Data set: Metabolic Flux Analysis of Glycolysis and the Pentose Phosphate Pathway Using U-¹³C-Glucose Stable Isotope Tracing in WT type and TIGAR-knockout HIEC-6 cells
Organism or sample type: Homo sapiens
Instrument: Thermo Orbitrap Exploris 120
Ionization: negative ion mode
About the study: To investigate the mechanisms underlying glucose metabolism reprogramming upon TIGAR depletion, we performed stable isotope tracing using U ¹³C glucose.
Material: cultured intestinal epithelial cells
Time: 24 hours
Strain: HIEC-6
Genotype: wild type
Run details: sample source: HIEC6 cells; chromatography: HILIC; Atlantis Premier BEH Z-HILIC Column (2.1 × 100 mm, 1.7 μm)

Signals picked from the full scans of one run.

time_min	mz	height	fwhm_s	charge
6.30	525.006	3.0e5	3	-
6.30	527.958	2.1e5	4	-
6.30	430.098	2.0e5	2	-
6.31	201.025	7.9e5	7	1
6.31	437.992	7.7e5	2	1
6.31	141.017	7.0e5	1	-
6.31	439.998	2.3e5	2	-
6.31	247.057	2.1e5	3	-
6.31	338.066	2.2e6	2	1
6.31	229.047	4.4e5	3	1
6.31	194.901	3.4e5	2	-
6.31	346.982	3.4e5	2	-
6.32	386.033	6.7e5	2	1
6.33	199.851	9.7e5	6	-
6.34	132.900	5.1e5	8	-
6.34	78.959	1.1e6	2	-
6.34	114.934	5.4e5	5	-
6.38	117.929	1.3e6	6	-
6.38	158.939	9.8e5	5	-
6.38	114.934	6.3e5	2	-
6.38	132.900	4.9e5	2	-
6.38	137.892	3.9e5	3	-
6.38	99.926	3.8e5	12	-
6.38	176.895	8.3e5	3	-
6.38	168.989	5.3e5	3	-
6.38	388.993	3.7e5	2	1
6.38	271.057	3.5e5	2	1
6.39	376.043	8.7e5	2	1
6.39	409.981	6.2e5	2	-
6.39	358.075	5.6e5	2	1
6.39	316.890	4.9e5	6	1
6.39	398.025	2.9e5	3	-
6.39	411.976	2.4e5	2	-
6.39	191.984	4.4e5	4	-
6.39	410.978	3.7e5	2	-
6.40	431.963	2.0e5	3	-
6.40	168.989	5.5e5	1	-
6.41	118.927	4.0e5	11	-
6.41	137.892	3.3e5	1	-
6.41	615.107	2.0e5	3	-
6.42	117.929	1.5e6	3	-
6.42	134.047	3.6e5	10	-
6.43	141.017	1.1e6	7	-
6.44	176.895	8.9e5	4	-
6.44	118.927	4.0e5	2	-
6.44	747.085	2.6e5	4	1
6.45	114.934	7.0e5	5	-
6.46	168.989	5.5e5	5	-
6.46	191.984	4.6e5	4	-
6.46	201.025	3.6e5	7	-
6.47	117.929	1.6e6	4	-
6.47	135.895	1.1e6	20	-
6.47	114.934	7.1e5	2	-
6.48	176.895	8.2e5	2	-
6.49	78.959	5.7e5	2	-
6.49	118.927	4.0e5	3	-
6.50	99.926	3.4e5	2	-
6.50	114.934	6.9e5	1	-
6.50	132.900	5.2e5	3	-
6.50	137.892	3.9e5	6	-
6.51	191.984	5.1e5	4	-
6.51	141.017	1.2e6	6	-
6.52	176.895	8.1e5	2	-
6.52	132.900	4.8e5	9	-
6.52	199.851	3.5e5	3	-
6.52	114.934	6.7e5	1	-
6.52	190.986	2.1e5	15	-
6.53	117.929	1.5e6	2	-
6.53	137.892	3.5e5	5	-
6.54	192.911	1.2e6	4	-
6.54	191.984	5.3e5	11	-
6.55	176.895	8.7e5	9	-
6.55	114.934	6.7e5	6	-
6.55	99.926	3.6e5	3	-
6.56	175.025	2.5e5	2	-
6.57	157.014	2.0e5	3	-
6.57	158.939	1.1e6	10	-
6.58	316.890	4.5e5	4	1
6.58	199.851	4.3e5	3	-
6.59	168.989	4.9e5	2	-
6.59	690.045	4.3e5	5	1
6.60	668.565	2.0e5	3	-
6.60	657.116	2.0e5	5	-
6.60	158.939	1.8e6	2	1
6.60	670.071	1.6e6	4	1
6.60	128.035	5.3e5	5	-
6.60	655.109	3.3e5	5	1
6.60	673.077	2.9e5	4	-
6.60	669.568	2.3e5	3	1
6.61	304.061	1.9e6	4	-
6.61	633.127	1.5e6	4	1
6.61	711.070	1.2e6	3	1
6.61	669.060	1.1e6	4	-
6.61	362.994	8.5e5	4	-
6.61	635.134	7.4e5	4	1
6.61	338.049	4.1e5	3	1
6.61	114.949	3.3e5	5	-
6.61	133.014	3.1e5	5	-
6.61	692.052	2.9e5	5	1
6.61	691.051	2.2e5	5	-
6.61	306.072	1.9e6	3	2
6.61	191.020	1.7e6	3	1
6.61	272.089	1.1e6	3	1
6.61	333.029	9.3e5	4	2
6.61	111.009	7.2e5	3	-
6.61	306.067	6.8e5	4	1
6.61	201.071	5.1e5	4	1
6.61	334.026	4.8e5	4	-
6.61	306.077	4.6e5	3	1
6.61	689.046	4.0e5	6	-
6.61	159.939	2.8e5	5	-
6.61	365.001	2.1e5	4	1
6.62	713.077	7.0e5	3	1
6.62	307.075	6.6e5	4	2
6.62	671.068	5.8e5	4	-
6.62	334.032	5.7e5	4	2
6.62	361.996	5.2e5	4	1
6.62	274.872	3.7e5	4	-
6.62	637.141	3.0e5	4	1
6.62	197.895	2.8e5	4	-
6.62	178.884	2.8e5	3	-
6.62	254.078	2.3e5	3	-
6.62	112.012	2.0e5	3	-
6.63	281.038	1.2e6	5	-
6.63	193.026	7.8e5	3	1
6.63	402.995	3.0e5	4	-
6.63	335.029	2.0e5	4	2
6.63	380.963	5.8e5	3	1
6.63	487.978	5.1e5	5	1
6.63	120.032	2.2e5	41	-
6.64	482.961	1.4e6	5	1
6.64	269.436	2.3e5	4	-
6.64	194.900	2.3e5	8	-
6.64	78.959	7.7e5	9	-
6.64	96.970	5.4e5	7	-
6.64	214.859	1.1e6	10	-
6.64	539.879	6.7e5	5	1
6.64	114.934	4.9e5	2	-
6.64	201.026	3.7e5	15	-
6.64	544.896	2.5e5	5	-
6.65	199.851	6.8e5	8	-
6.66	561.861	2.3e5	5	1
6.66	111.020	2.3e5	5	-
6.67	114.934	7.1e5	2	-
6.68	292.837	2.2e5	6	1
6.68	294.831	2.0e6	7	1
6.68	276.821	2.3e5	7	-
6.68	132.900	4.3e5	2	-
6.68	99.926	3.5e5	5	-
6.69	168.989	5.5e5	2	-
6.70	114.934	7.4e5	4	-
6.70	118.927	4.0e5	3	-
6.72	117.929	1.6e6	6	-
6.73	135.895	9.5e5	16	-
6.73	132.900	4.5e5	4	-
6.73	137.892	3.2e5	1	-
6.73	141.017	1.2e6	14	-
6.74	191.984	5.0e5	2	-
6.74	78.959	4.5e5	3	-
6.74	173.104	3.2e5	1	-
6.75	117.929	1.6e6	2	-
6.75	168.989	5.3e5	4	-
6.76	585.047	7.3e5	4	1
6.76	177.903	4.3e5	3	-
6.76	99.926	3.7e5	7	-
6.76	194.900	2.3e5	3	-
6.76	590.064	2.3e5	4	1
6.77	176.895	1.0e6	6	-
6.77	118.927	4.5e5	3	-
6.78	117.929	1.8e6	3	-
6.78	114.934	7.8e5	4	-
6.78	156.078	2.0e5	1	-
6.78	154.947	2.9e5	2	-
6.79	192.911	1.5e6	11	-
6.79	194.910	2.2e5	9	-
6.80	156.078	3.1e5	1	-
6.81	98.949	5.2e5	1	-
6.81	82.954	3.7e5	1	-
6.82	177.903	4.5e5	3	-
6.82	289.045	3.8e5	8	-
6.82	156.078	3.5e5	4	1
6.82	293.063	2.2e5	7	-
6.82	166.984	2.0e5	7	-
6.82	255.107	8.6e5	7	-
6.82	290.043	5.1e5	8	1
6.82	238.913	3.4e5	9	-
6.82	231.063	2.9e5	7	-
6.82	284.920	2.3e5	10	-
6.82	369.198	8.7e5	5	1
6.83	176.895	1.1e6	4	-
6.83	154.947	4.0e5	4	-
6.83	177.903	4.4e5	1	-
6.85	96.970	4.5e5	13	-
6.86	114.934	7.9e5	2	-
6.86	196.904	3.7e5	15	-
6.86	168.989	5.5e5	8	-
6.86	118.927	4.5e5	4	-
6.87	176.895	1.1e6	2	-
6.87	191.984	5.0e5	4	-
6.87	117.929	1.8e6	5	-
